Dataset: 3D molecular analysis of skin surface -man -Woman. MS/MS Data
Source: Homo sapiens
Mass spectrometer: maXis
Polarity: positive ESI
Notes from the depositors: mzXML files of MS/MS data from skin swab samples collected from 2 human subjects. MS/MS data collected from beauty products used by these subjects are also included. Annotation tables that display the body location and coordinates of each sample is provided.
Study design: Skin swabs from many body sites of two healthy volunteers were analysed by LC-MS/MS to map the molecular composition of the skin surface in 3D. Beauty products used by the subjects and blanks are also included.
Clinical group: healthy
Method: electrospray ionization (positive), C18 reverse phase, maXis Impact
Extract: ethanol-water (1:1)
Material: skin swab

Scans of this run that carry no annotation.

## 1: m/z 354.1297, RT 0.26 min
```
119.0178,518
143.9983,518
163.0064,518
214.0499,553
219.0311,580
285.0526,616
291.9675,651
304.0165,999
315.9837,526
344.0569,606
```

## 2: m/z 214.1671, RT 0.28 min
```
110.0678,869
118.9224,753
125.9853,651
153.0449,593
155.0329,709
156.0355,651
176.1886,738
195.0618,565
212.0780,695
212.1078,999
```

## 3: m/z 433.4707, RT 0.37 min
```
128.0647,121
130.0494,121
185.0483,125
202.0807,118
228.1198,999
229.1217,198
249.0365,114
277.0815,118
324.6569,127
342.0547,298
```

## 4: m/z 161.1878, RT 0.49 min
```
95.0142,999
103.0358,580
113.9633,612
140.9639,612
143.0695,709
```

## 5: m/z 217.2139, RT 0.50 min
```
95.0608,451
133.0482,398
136.0277,478
159.0959,495
169.0579,478
173.1265,805
197.1582,424
201.1230,796
215.0727,734
215.1338,999
```

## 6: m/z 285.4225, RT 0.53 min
```
112.0216,540
156.0734,620
165.1329,597
179.0827,551
226.9559,689
227.1028,620
228.1167,999
248.2396,517
257.2493,528
266.1616,620
```

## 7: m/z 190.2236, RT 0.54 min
```
120.9757,466
121.8308,488
124.0768,555
125.9881,466
132.0996,999
143.1146,566
146.0592,500
175.0555,544
188.0704,888
188.0950,544
```

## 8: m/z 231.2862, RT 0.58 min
```
117.9334,452
136.0764,443
139.0731,443
158.9665,521
173.0709,417
183.1129,678
226.8451,443
229.0808,617
229.1184,999
229.1538,782
```

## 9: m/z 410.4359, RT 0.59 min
```
146.0565,666
203.0975,548
205.0982,935
206.1393,999
207.1098,591
229.1255,451
232.1928,634
254.8415,451
349.0187,516
392.1866,548
```

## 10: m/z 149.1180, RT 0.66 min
```
96.0821,413
106.0201,482
110.0070,276
110.9754,431
111.0215,612
129.1134,758
130.0495,999
138.1221,577
143.1172,379
```

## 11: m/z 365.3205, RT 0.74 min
```
131.0019,521
179.9839,489
181.0881,478
191.1062,565
205.0986,999
217.0953,630
218.1697,456
274.0394,445
306.1313,532
363.1625,478
```

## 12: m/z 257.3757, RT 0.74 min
```
117.9593,529
153.1220,494
174.0434,682
177.9449,529
219.2069,529
229.2159,999
237.2196,975
238.9912,564
239.1573,670
239.1973,576
```
